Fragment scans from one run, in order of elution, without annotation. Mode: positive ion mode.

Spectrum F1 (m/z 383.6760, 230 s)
85.0317	3
123.1124	3
136.0724	4
149.0240	3
177.0533	3
203.0947	3
206.0970	3
207.0868	4
210.1453	3
211.0845	3
212.0627	4
213.0503	4
217.0637	3
225.0837	4
241.0815	4
246.0813	3
249.1634	4
270.0970	4
281.0735	3
283.0922	4
285.1774	7
287.1237	5
296.1384	5
298.1436	6
304.1148	4
315.1260	4
318.1417	6
322.1339	4
354.6518	3
355.1759	3
360.6904	3
368.6755	7
371.2038	4
374.6638	5
375.6627	5
383.6769	100

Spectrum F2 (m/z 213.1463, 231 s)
125.9822	10
172.0085	5
213.1424	100

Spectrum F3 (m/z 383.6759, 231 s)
107.0484	2
130.0647	4
138.0989	1
148.0388	2
153.0306	1
177.0575	1
188.0008	1
191.0575	1
213.1217	2
216.1021	2
217.0923	2
225.0743	2
230.1183	2
241.9291	1
258.0777	2
269.1302	3
281.1374	1
298.1303	1
314.1259	2
321.6572	2
325.9712	2
326.8289	1
332.6574	1
341.1646	2
343.2481	2
349.1804	3
354.6797	2
355.1724	3
360.6722	4
368.6728	3
369.6768	3
370.1763	3
374.6703	12
375.1739	3
375.6761	2
383.6754	100

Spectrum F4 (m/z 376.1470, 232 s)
130.0627	16
131.0689	3
170.0600	13
178.0586	3
180.0438	6
183.1017	3
225.1059	3
232.0905	9
254.2660	8
260.0836	4
272.0706	2
278.1082	5
309.0669	3
312.1075	5
318.0704	3
344.6785	5
355.1073	3
357.0803	3
357.1202	5
361.6781	3
362.6518	4
365.1298	5
373.1152	3
373.1371	3
376.1476	100

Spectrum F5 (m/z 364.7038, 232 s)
86.0972	100
87.1031	11
119.0387	11
136.0813	21
137.0748	6
165.0638	11
168.0807	10
185.0897	12
188.0968	8
195.1117	21
196.1098	12
224.1076	23
229.1956	9
242.1141	12
247.2010	8
249.1452	12
282.1403	6
303.0194	10
311.1667	10
319.1515	6
327.1992	18
339.1690	27
345.0997	8
356.2200	11

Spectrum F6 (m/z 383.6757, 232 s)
97.0853	1
143.0897	1
168.0551	1
178.0636	1
183.0630	1
187.0829	2
188.0560	1
194.1176	3
216.0667	3
224.1014	2
227.1069	1
231.0918	2
246.0960	1
266.1137	1
268.1163	1
272.1146	1
298.1241	2
304.1276	2
313.1375	3
320.6536	2
326.1570	2
326.6724	2
332.1632	2
341.1857	2
345.8279	2
347.1616	2
354.6721	2
360.6707	2
361.1758	4
368.6651	4
369.1692	3
369.6759	4
374.6699	10
375.1711	10
375.6792	2
383.6756	100

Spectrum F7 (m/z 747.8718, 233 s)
216.1011	5
306.1313	4
328.1591	7
333.1059	6
347.7451	4
368.6724	7
369.1703	8
370.1740	4
374.6689	9
375.2256	5
379.1692	4
383.6747	100
384.1749	32
384.6743	6
399.1927	4
441.2544	4
486.3002	5
502.2280	4
502.2934	5
510.2544	5
513.2544	4
541.3173	5
600.2954	7
609.3056	4
610.3166	7
615.3118	4
692.3483	4
704.3776	12
705.3870	5
720.3655	4
722.3812	17
723.3776	12
732.3771	12
733.3818	5
744.8290	5
747.8770	27

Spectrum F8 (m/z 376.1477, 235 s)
86.0938	5
130.0659	20
131.0684	7
138.0256	2
163.1192	3
171.0712	2
182.0715	4
183.0249	2
191.1102	2
207.0685	3
213.0594	3
236.1180	3
237.1402	2
242.1532	3
243.0404	3
248.0770	3
266.0628	2
268.0924	3
269.1054	2
277.1165	3
283.1005	3
294.0952	3
295.1124	2
297.1371	3
308.1380	6
312.1202	10
313.0675	4
318.0740	4
322.1089	3
327.1318	3
333.2730	2
339.1312	3
347.0779	3
362.1368	5
374.1671	3
376.1491	100

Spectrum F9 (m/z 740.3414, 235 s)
137.1161	10
151.0739	33
165.0922	11
171.9853	16
177.0533	23
189.0931	13
203.1044	12
239.0668	10
271.2418	11
272.0812	12
287.0936	10
331.1095	10
376.1522	56
377.1535	29
381.0952	54
382.1039	15
383.2073	14
383.6796	21
384.1972	11
393.1310	10
448.2029	12
489.3186	20
489.3521	12
524.2510	11
530.3115	12
533.2366	12
540.2356	12
594.2934	18
708.3239	32
709.3396	12
736.2593	11
736.3233	100
737.2505	12
737.3292	73
738.3118	32
740.3447	25

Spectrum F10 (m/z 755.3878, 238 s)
133.1024	8
137.0955	8
141.0915	10
149.1041	9
165.0899	100
170.9944	11
195.0571	9
203.1078	16
233.0711	8
265.1336	11
271.1617	11
311.2045	8
319.1706	9
336.1138	11
337.2350	12
345.0659	13
346.0647	15
349.0522	8
352.1181	13
376.1505	8
418.8589	12
442.1636	10
443.1390	10
464.5344	9
466.2061	8
471.3098	15
489.3277	59
490.3277	9
507.3496	15
515.7011	8
536.2803	8
552.7070	11
682.2913	14
712.7004	9
728.2892	11
751.3810	8

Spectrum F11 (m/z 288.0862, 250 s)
98.9756	9
111.1162	12
132.0425	14
134.1084	11
135.1190	11
147.0361	10
165.0587	9
171.0134	5
184.0391	6
193.0362	9
201.0387	5
214.0378	10
216.0623	15
216.1007	6
217.0697	7
230.0446	10
231.0450	7
244.0606	12
245.0674	10
256.0539	7
273.0640	73
274.0639	14
288.0887	100

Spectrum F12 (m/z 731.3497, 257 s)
120.0805	7
125.0974	5
137.0634	6
147.0779	9
163.0604	4
177.1323	6
181.0979	5
201.1670	4
221.0818	16
222.0871	8
271.1867	5
329.1008	7
348.0779	5
351.1176	6
369.0776	5
379.0148	7
383.1437	6
399.1899	5
411.0294	6
415.1944	5
451.3115	6
467.1668	7
514.1430	5
570.2925	9
583.1260	5
619.2501	7
623.1067	5
630.3132	6
662.2600	6
672.1031	5
681.2512	5
704.8729	6
707.2309	5
715.1883	6
723.7124	6
731.3477	100

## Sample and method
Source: Citrus sinensis
Acquired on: maXis 4G
Study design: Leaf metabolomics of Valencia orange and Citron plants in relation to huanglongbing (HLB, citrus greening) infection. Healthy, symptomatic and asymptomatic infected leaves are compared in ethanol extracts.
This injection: material: leaf; extract: ethanol; strain: Valencia orange
Data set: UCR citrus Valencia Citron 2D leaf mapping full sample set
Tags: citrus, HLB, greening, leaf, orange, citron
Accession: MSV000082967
